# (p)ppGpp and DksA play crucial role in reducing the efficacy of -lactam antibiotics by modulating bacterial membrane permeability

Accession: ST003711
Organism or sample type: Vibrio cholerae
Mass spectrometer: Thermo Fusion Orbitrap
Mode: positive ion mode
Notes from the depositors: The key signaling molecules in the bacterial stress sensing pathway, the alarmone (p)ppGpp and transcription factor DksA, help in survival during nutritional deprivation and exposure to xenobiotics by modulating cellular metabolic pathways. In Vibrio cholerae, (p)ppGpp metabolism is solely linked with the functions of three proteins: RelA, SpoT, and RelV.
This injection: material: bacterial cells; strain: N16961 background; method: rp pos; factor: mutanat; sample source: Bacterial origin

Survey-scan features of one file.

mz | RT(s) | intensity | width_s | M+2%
235.133 | 552 | 8.0e3 | 16 | -
207.137 | 552 | 7.8e3 | 41 | -
288.181 | 552 | 7.3e3 | 20 | -
241.205 | 552 | 6.6e3 | 34 | -
189.127 | 552 | 4.4e3 | 12 | -
283.154 | 554 | 3.9e4 | 7 | -
219.136 | 554 | 3.9e4 | 9 | -
209.115 | 554 | 3.4e4 | 7 | -
195.102 | 554 | 3.1e4 | 5 | -
150.113 | 554 | 2.8e4 | 67 | -
243.195 | 554 | 2.6e4 | 7 | -
419.170 | 554 | 1.9e4 | 21 | -
305.136 | 554 | 1.3e4 | 12 | -
187.133 | 554 | 1.2e4 | 32 | -
140.032 | 554 | 1.1e4 | 41 | -
207.063 | 554 | 8.4e3 | 34 | -
253.216 | 554 | 6.8e3 | 18 | -
100.112 | 554 | 6.4e3 | 124 | -
303.120 | 554 | 5.9e3 | 9 | -
526.288 | 554 | 5.4e3 | 11 | -
469.099 | 554 | 4.8e3 | 18 | -
197.154 | 556 | 3.5e4 | 16 | -
279.093 | 556 | 2.4e4 | 12 | -
121.101 | 556 | 1.2e4 | 59 | -
426.160 | 556 | 1.1e4 | 9 | -
299.126 | 556 | 1.0e4 | 69 | -
452.277 | 556 | 9.5e3 | 7 | -
403.175 | 556 | 8.3e3 | 7 | -
229.180 | 556 | 7.6e3 | 12 | -
143.070 | 556 | 6.8e3 | 9 | -
233.077 | 556 | 6.2e3 | 14 | -
339.345 | 556 | 5.6e3 | 12 | -
253.084 | 557 | 2.8e4 | 7 | -
243.136 | 557 | 1.0e4 | 7 | -
231.100 | 557 | 9.4e3 | 30 | -
241.180 | 557 | 9.1e3 | 16 | -
135.081 | 559 | 3.8e4 | 7 | -
223.133 | 559 | 3.3e4 | 7 | -
765.465 | 559 | 2.6e4 | 18 | -
217.120 | 559 | 2.6e4 | 7 | -
245.115 | 559 | 2.5e4 | 7 | -
771.515 | 559 | 8.8e3 | 12 | -
267.033 | 559 | 5.8e3 | 12 | -
504.306 | 561 | 2.6e4 | 12 | -
249.149 | 561 | 2.3e4 | 14 | -
199.132 | 561 | 1.1e4 | 35 | -
384.347 | 561 | 9.2e3 | 11 | -
349.181 | 561 | 6.4e3 | 14 | -
365.106 | 561 | 6.3e3 | 59 | -
179.107 | 563 | 3.6e4 | 7 | -
223.169 | 563 | 3.5e4 | 19 | -
225.149 | 563 | 2.6e4 | 30 | -
177.127 | 563 | 1.6e4 | 27 | -
174.128 | 563 | 9.3e3 | 50 | -
806.418 | 563 | 7.3e3 | 9 | -
291.194 | 566 | 3.4e4 | 5 | -
824.601 | 566 | 3.4e4 | 7 | -
507.202 | 566 | 3.2e4 | 5 | -
807.430 | 566 | 2.4e4 | 12 | -
887.756 | 566 | 2.1e4 | 7 | -
457.204 | 566 | 2.0e4 | 7 | -
573.351 | 566 | 1.9e4 | 7 | -
560.367 | 566 | 1.5e4 | 7 | -
382.268 | 566 | 1.5e4 | 7 | -
434.206 | 566 | 1.3e4 | 11 | -
165.127 | 566 | 1.3e4 | 34 | -
382.210 | 568 | 3.1e4 | 7 | -
565.364 | 568 | 2.6e4 | 7 | -
416.214 | 568 | 1.8e4 | 7 | -
590.378 | 568 | 1.7e4 | 7 | -
329.005 | 568 | 1.7e4 | 7 | -
313.177 | 568 | 1.6e4 | 7 | -
69.070 | 568 | 1.3e4 | 305 | -
131.961 | 568 | 9.7e3 | 87 | -
207.138 | 568 | 9.5e3 | 32 | -
415.317 | 570 | 3.2e4 | 9 | -
257.115 | 570 | 2.0e4 | 7 | -
87.044 | 570 | 1.8e4 | 7 | -
263.056 | 572 | 1.9e4 | 18 | -
339.178 | 572 | 1.6e4 | 7 | -
584.473 | 572 | 1.1e4 | 11 | -
80.948 | 572 | 1.1e4 | 18 | -
125.986 | 572 | 8.5e3 | 18 | -
175.112 | 573 | 2.4e4 | 9 | -
321.131 | 573 | 2.1e4 | 7 | -
478.368 | 573 | 1.8e4 | 20 | -
237.185 | 573 | 1.3e4 | 20 | -
277.072 | 573 | 1.1e4 | 12 | -
545.402 | 573 | 1.0e4 | 11 | -
183.174 | 573 | 8.2e3 | 28 | -
175.036 | 573 | 8.2e3 | 20 | -
121.101 | 573 | 7.3e3 | 25 | -
141.127 | 573 | 6.6e3 | 27 | -
201.125 | 575 | 3.2e4 | 12 | -
184.058 | 575 | 2.2e4 | 37 | -
255.059 | 575 | 2.0e4 | 55 | -
501.376 | 575 | 1.4e4 | 14 | -
496.421 | 575 | 1.4e4 | 12 | -
193.122 | 575 | 1.2e4 | 18 | -
589.428 | 575 | 1.1e4 | 7 | -
479.394 | 575 | 1.1e4 | 9 | -
147.120 | 575 | 8.9e3 | 39 | -
123.117 | 575 | 8.8e3 | 11 | -
452.395 | 575 | 8.4e3 | 7 | -
105.040 | 575 | 7.4e3 | 21 | -
267.157 | 577 | 4.3e4 | 7 | -
371.316 | 577 | 4.1e4 | 89 | -
407.302 | 577 | 3.6e4 | 11 | -
271.130 | 577 | 3.3e4 | 9 | -
325.271 | 577 | 2.0e4 | 16 | -
845.464 | 577 | 1.7e4 | 32 | -
303.289 | 577 | 1.7e4 | 16 | -
457.350 | 577 | 1.6e4 | 16 | -
540.447 | 577 | 1.4e4 | 12 | -
215.164 | 577 | 1.3e4 | 376 | -
205.122 | 577 | 1.1e4 | 14 | -
233.153 | 577 | 1.0e4 | 12 | -
365.105 | 577 | 9.8e3 | 18 | -
850.442 | 577 | 8.9e3 | 14 | -
249.149 | 577 | 7.8e3 | 18 | -
249.146 | 579 | 4.2e4 | 9 | -
287.141 | 579 | 3.8e4 | 5 | -
711.446 | 579 | 1.8e4 | 7 | -
141.091 | 579 | 1.7e4 | 16 | -
818.446 | 579 | 7.1e3 | 23 | -
129.091 | 579 | 6.7e3 | 12 | -
203.141 | 581 | 3.3e4 | 12 | -
239.125 | 581 | 1.3e4 | 11 | -
186.185 | 581 | 1.3e4 | 9 | -
189.127 | 581 | 1.2e4 | 20 | -
135.080 | 581 | 1.2e4 | 9 | -
251.162 | 581 | 1.1e4 | 18 | -
343.132 | 581 | 8.2e3 | 23 | -
197.018 | 581 | 7.9e3 | 21 | -
321.206 | 581 | 6.7e3 | 16 | -
299.161 | 582 | 2.4e4 | 7 | -
806.418 | 582 | 1.4e4 | 43 | -
219.136 | 582 | 1.2e4 | 16 | -
357.300 | 582 | 1.1e4 | 9 | -
154.956 | 582 | 8.0e3 | 16 | -
131.961 | 582 | 7.1e3 | 21 | -
302.144 | 582 | 6.5e3 | 11 | -
823.483 | 584 | 1.9e4 | 30 | -
214.113 | 584 | 1.0e4 | 37 | -
257.136 | 584 | 1.0e4 | 89 | -
792.484 | 584 | 9.7e3 | 43 | -
293.211 | 584 | 8.8e3 | 11 | -
153.091 | 584 | 8.8e3 | 11 | -
121.017 | 584 | 8.4e3 | 20 | -
237.146 | 586 | 3.5e4 | 9 | -
775.421 | 586 | 1.8e4 | 62 | -
353.266 | 586 | 1.8e4 | 44 | -
253.180 | 586 | 1.3e4 | 11 | -
365.266 | 586 | 1.2e4 | 7 | -
451.339 | 586 | 7.7e3 | 11 | -
270.279 | 588 | 2.3e4 | 21 | -
367.282 | 588 | 1.6e4 | 18 | -
371.163 | 588 | 1.2e4 | 41 | -
233.077 | 588 | 9.9e3 | 16 | -
228.269 | 589 | 3.0e4 | 5 | -
314.305 | 589 | 2.4e4 | 9 | -
242.248 | 589 | 1.2e4 | 9 | -
187.112 | 589 | 1.1e4 | 16 | -
746.494 | 589 | 8.9e3 | 7 | -
435.442 | 589 | 8.3e3 | 9 | -
784.498 | 591 | 1.2e4 | 39 | -
223.206 | 591 | 8.4e3 | 39 | -
790.447 | 591 | 8.2e3 | 37 | -
776.424 | 591 | 8.2e3 | 32 | -
253.141 | 593 | 1.8e4 | 12 | -
816.447 | 593 | 1.7e4 | 50 | -
165.091 | 593 | 1.3e4 | 14 | -
774.528 | 593 | 1.3e4 | 55 | -
199.094 | 593 | 1.0e4 | 59 | -
367.209 | 595 | 2.7e4 | 9 | -
759.447 | 595 | 2.5e4 | 57 | -
743.983 | 595 | 2.4e4 | 32 | -
741.524 | 595 | 2.2e4 | 43 | -
791.481 | 595 | 2.1e4 | 78 | -
736.500 | 595 | 2.0e4 | 30 | -
144.066 | 595 | 1.1e4 | 89 | -
202.033 | 595 | 1.1e4 | 68 | -
307.191 | 595 | 9.0e3 | 87 | -
225.183 | 595 | 7.8e3 | 23 | -
203.107 | 595 | 7.4e3 | 14 | -
305.269 | 595 | 6.9e3 | 28 | -
635.448 | 596 | 3.3e4 | 32 | -
534.486 | 596 | 1.5e4 | 28 | -
595.920 | 596 | 1.2e4 | 18 | -
487.297 | 596 | 1.1e4 | 14 | -
656.426 | 596 | 9.3e3 | 28 | -
253.216 | 596 | 8.3e3 | 9 | -
257.211 | 596 | 7.6e3 | 21 | -
287.201 | 598 | 3.8e4 | 7 | -
291.195 | 598 | 2.9e4 | 16 | -
331.188 | 598 | 2.3e4 | 7 | -
325.271 | 598 | 2.2e4 | 7 | -
289.141 | 598 | 2.0e4 | 5 | -
209.154 | 598 | 1.9e4 | 11 | -
374.327 | 598 | 1.8e4 | 14 | -
335.219 | 598 | 1.4e4 | 12 | -
303.289 | 598 | 1.4e4 | 11 | -
191.179 | 598 | 9.1e3 | 9 | -
485.843 | 598 | 7.1e3 | 20 | -
299.162 | 600 | 3.4e4 | 9 | -
340.357 | 600 | 2.9e4 | 23 | -
672.526 | 600 | 1.9e4 | 7 | -
227.201 | 600 | 1.7e4 | 343 | -
247.169 | 600 | 1.4e4 | 14 | -
267.195 | 600 | 1.4e4 | 7 | -
320.316 | 600 | 1.2e4 | 36 | -
371.363 | 600 | 1.2e4 | 14 | -
313.199 | 600 | 9.7e3 | 105 | -
381.261 | 602 | 3.7e4 | 11 | -
584.473 | 602 | 3.5e4 | 7 | -
589.429 | 602 | 2.9e4 | 7 | -
628.499 | 602 | 2.7e4 | 7 | -
257.151 | 602 | 2.7e4 | 7 | -
376.306 | 602 | 2.3e4 | 7 | -
633.455 | 602 | 2.2e4 | 7 | -
221.117 | 602 | 1.9e4 | 11 | -
213.185 | 602 | 1.8e4 | 385 | -
677.481 | 602 | 1.7e4 | 9 | -
347.316 | 602 | 1.6e4 | 7 | -
754.479 | 602 | 1.4e4 | 41 | -
369.298 | 604 | 4.2e4 | 9 | -
496.421 | 604 | 4.1e4 | 7 | -
545.402 | 604 | 4.1e4 | 7 | -
267.157 | 604 | 3.2e4 | 20 | -
452.395 | 604 | 3.0e4 | 7 | -
391.342 | 604 | 2.4e4 | 7 | -
435.368 | 604 | 2.2e4 | 7 | -
727.507 | 604 | 2.1e4 | 32 | -
523.421 | 604 | 1.8e4 | 7 | -
800.475 | 604 | 1.5e4 | 44 | -
255.196 | 604 | 7.3e3 | 12 | -
508.340 | 605 | 3.8e4 | 9 | -
275.201 | 605 | 2.0e4 | 34 | -
921.842 | 605 | 1.5e4 | 7 | -
339.251 | 605 | 1.4e4 | 14 | -
297.083 | 605 | 1.2e4 | 43 | -
463.473 | 605 | 1.0e4 | 7 | -
750.993 | 605 | 8.1e3 | 23 | -
121.017 | 605 | 8.1e3 | 14 | -
281.248 | 605 | 8.0e3 | 27 | -
163.112 | 607 | 3.6e4 | 20 | -
269.211 | 607 | 3.6e4 | 9 | -
237.185 | 607 | 2.8e4 | 11 | -
279.232 | 607 | 2.3e4 | 9 | -
233.154 | 607 | 1.9e4 | 9 | -
573.907 | 607 | 1.7e4 | 14 | -
234.097 | 607 | 1.1e4 | 89 | -
312.197 | 607 | 1.1e4 | 36 | -
746.493 | 607 | 7.9e3 | 23 | -
299.198 | 607 | 7.7e3 | 7 | -
281.172 | 609 | 4.1e4 | 12 | -
735.496 | 609 | 4.1e4 | 30 | -
728.484 | 609 | 2.9e4 | 27 | 63
356.352 | 609 | 2.5e4 | 9 | -
522.648 | 609 | 1.6e4 | 9 | -
526.410 | 609 | 1.5e4 | 11 | -
225.185 | 609 | 1.4e4 | 32 | -
243.195 | 609 | 1.4e4 | 41 | -
760.453 | 609 | 1.2e4 | 59 | -
554.371 | 609 | 1.1e4 | 14 | -
251.201 | 609 | 1.1e4 | 7 | -
386.725 | 609 | 1.1e4 | 46 | -
706.539 | 609 | 1.0e4 | 34 | -
259.206 | 609 | 9.6e3 | 9 | -
320.292 | 611 | 3.9e4 | 11 | -
468.272 | 611 | 3.6e4 | 5 | -
265.177 | 611 | 3.0e4 | 9 | -
191.143 | 611 | 2.6e4 | 9 | -
551.894 | 611 | 2.0e4 | 16 | -
259.190 | 611 | 1.8e4 | 14 | -
83.086 | 611 | 1.2e4 | 62 | -
272.204 | 611 | 1.1e4 | 39 | -
277.265 | 611 | 8.7e3 | 48 | -
351.091 | 611 | 6.4e3 | 11 | -
771.514 | 612 | 4.1e4 | 57 | -
797.531 | 612 | 2.8e4 | 48 | -
217.159 | 612 | 2.8e4 | 9 | -
568.566 | 612 | 2.3e4 | 64 | -
722.488 | 612 | 1.7e4 | 46 | -
370.748 | 612 | 1.4e4 | 39 | -
434.361 | 612 | 1.4e4 | 9 | -
721.648 | 612 | 1.4e4 | 39 | -
612.593 | 612 | 1.4e4 | 37 | -
801.437 | 612 | 9.4e3 | 53 | -
317.211 | 612 | 9.0e3 | 39 | -
120.020 | 612 | 8.2e3 | 29 | -
673.481 | 612 | 8.1e3 | 11 | -
163.039 | 614 | 3.8e4 | 7 | -
412.379 | 614 | 3.6e4 | 14 | -
678.507 | 614 | 3.4e4 | 44 | -
181.050 | 614 | 2.8e4 | 7 | -
529.880 | 614 | 2.4e4 | 14 | -
737.985 | 614 | 1.4e4 | 57 | -
532.358 | 614 | 1.4e4 | 11 | -
307.227 | 616 | 2.9e4 | 7 | -
245.051 | 616 | 1.4e4 | 142 | -
737.508 | 616 | 9.0e3 | 9 | -
527.403 | 616 | 8.1e3 | 9 | -
455.334 | 618 | 3.3e4 | 7 | -
195.174 | 618 | 2.8e4 | 9 | -
315.194 | 618 | 2.5e4 | 12 | -
722.989 | 618 | 2.4e4 | 37 | -
327.289 | 618 | 2.4e4 | 7 | -
507.867 | 618 | 2.3e4 | 14 | -
411.094 | 618 | 2.2e4 | 9 | -
163.079 | 618 | 1.9e4 | 96 | -
767.563 | 618 | 1.9e4 | 27 | -
389.112 | 618 | 1.8e4 | 7 | -
510.345 | 618 | 1.6e4 | 18 | -
539.262 | 618 | 1.5e4 | 9 | -
347.219 | 618 | 1.3e4 | 14 | -
499.269 | 618 | 1.1e4 | 9 | -
355.284 | 618 | 1.1e4 | 7 | -
90.055 | 618 | 9.3e3 | 46 | -
505.390 | 618 | 8.9e3 | 12 | -
256.300 | 620 | 3.6e4 | 7 | -
556.530 | 620 | 3.3e4 | 20 | -
775.548 | 620 | 1.9e4 | 55 | -
730.976 | 620 | 1.6e4 | 44 | -
679.510 | 620 | 1.5e4 | 39 | -
395.277 | 620 | 1.2e4 | 9 | -
485.288 | 620 | 1.1e4 | 21 | -
794.518 | 620 | 9.4e3 | 12 | -
94.065 | 620 | 8.9e3 | 78 | -
611.544 | 620 | 8.5e3 | 34 | -
144.138 | 620 | 7.6e3 | 23 | -
745.489 | 621 | 4.2e4 | 66 | -
269.211 | 621 | 3.9e4 | 9 | -
586.541 | 621 | 3.9e4 | 48 | -
551.504 | 621 | 2.9e4 | 43 | -
408.309 | 621 | 2.7e4 | 7 | -
485.855 | 621 | 2.0e4 | 12 | -
295.225 | 621 | 2.0e4 | 11 | -
357.261 | 621 | 1.8e4 | 12 | -
488.332 | 621 | 1.5e4 | 11 | -
710.497 | 621 | 1.5e4 | 43 | -
313.235 | 621 | 1.5e4 | 12 | -
289.216 | 621 | 1.5e4 | 30 | -
798.534 | 621 | 1.5e4 | 39 | -
702.468 | 621 | 1.4e4 | 9 | -
247.227 | 621 | 8.7e3 | 14 | -
392.288 | 621 | 8.5e3 | 66 | -
569.514 | 621 | 6.7e3 | 9 | -
358.368 | 623 | 4.2e4 | 7 | -
372.717 | 623 | 3.1e4 | 43 | -
417.139 | 623 | 2.5e4 | 11 | -
401.167 | 623 | 2.2e4 | 9 | -
401.287 | 623 | 2.2e4 | 9 | -
772.519 | 623 | 2.1e4 | 64 | -
445.314 | 623 | 2.0e4 | 9 | -
792.575 | 623 | 1.7e4 | 41 | -
378.747 | 623 | 1.6e4 | 50 | -
577.393 | 623 | 1.5e4 | 9 | -
444.405 | 623 | 1.5e4 | 18 | -
463.841 | 623 | 1.5e4 | 11 | -
489.340 | 623 | 1.4e4 | 7 | -
440.358 | 623 | 1.3e4 | 12 | -
584.525 | 623 | 1.2e4 | 105 | -
824.522 | 623 | 1.1e4 | 41 | -
882.570 | 623 | 1.0e4 | 32 | -
466.319 | 623 | 9.5e3 | 9 | -
715.501 | 623 | 9.5e3 | 18 | -
130.159 | 623 | 8.7e3 | 64 | -
233.190 | 623 | 8.6e3 | 11 | -
530.387 | 625 | 3.2e4 | 11 | -
484.385 | 625 | 1.9e4 | 12 | -
454.293 | 625 | 1.7e4 | 18 | -
572.437 | 625 | 1.7e4 | 12 | -
616.463 | 625 | 1.4e4 | 9 | -
589.519 | 625 | 1.2e4 | 41 | -
665.533 | 625 | 1.2e4 | 44 | -
612.557 | 625 | 1.0e4 | 32 | -
790.431 | 625 | 7.9e3 | 16 | -
563.503 | 625 | 7.9e3 | 25 | -
449.360 | 627 | 3.1e4 | 20 | -
603.535 | 627 | 2.7e4 | 55 | -
749.533 | 627 | 2.6e4 | 60 | -
395.240 | 627 | 2.6e4 | 11 | -
523.656 | 627 | 2.5e4 | 7 | -
390.285 | 627 | 2.3e4 | 12 | -
693.470 | 627 | 2.0e4 | 39 | -
587.544 | 627 | 1.6e4 | 46 | -
785.463 | 627 | 1.4e4 | 57 | -
295.226 | 627 | 1.2e4 | 16 | -
339.289 | 627 | 1.2e4 | 62 | -
508.545 | 627 | 9.2e3 | 16 | -
725.479 | 627 | 9.1e3 | 14 | -
312.363 | 629 | 3.7e4 | 9 | -
475.297 | 629 | 3.2e4 | 14 | -
715.452 | 629 | 3.0e4 | 37 | -
664.458 | 629 | 2.9e4 | 16 | -
578.523 | 629 | 2.8e4 | 57 | -
538.519 | 629 | 2.8e4 | 20 | -
734.471 | 629 | 2.2e4 | 30 | -
282.279 | 629 | 1.8e4 | 12 | -
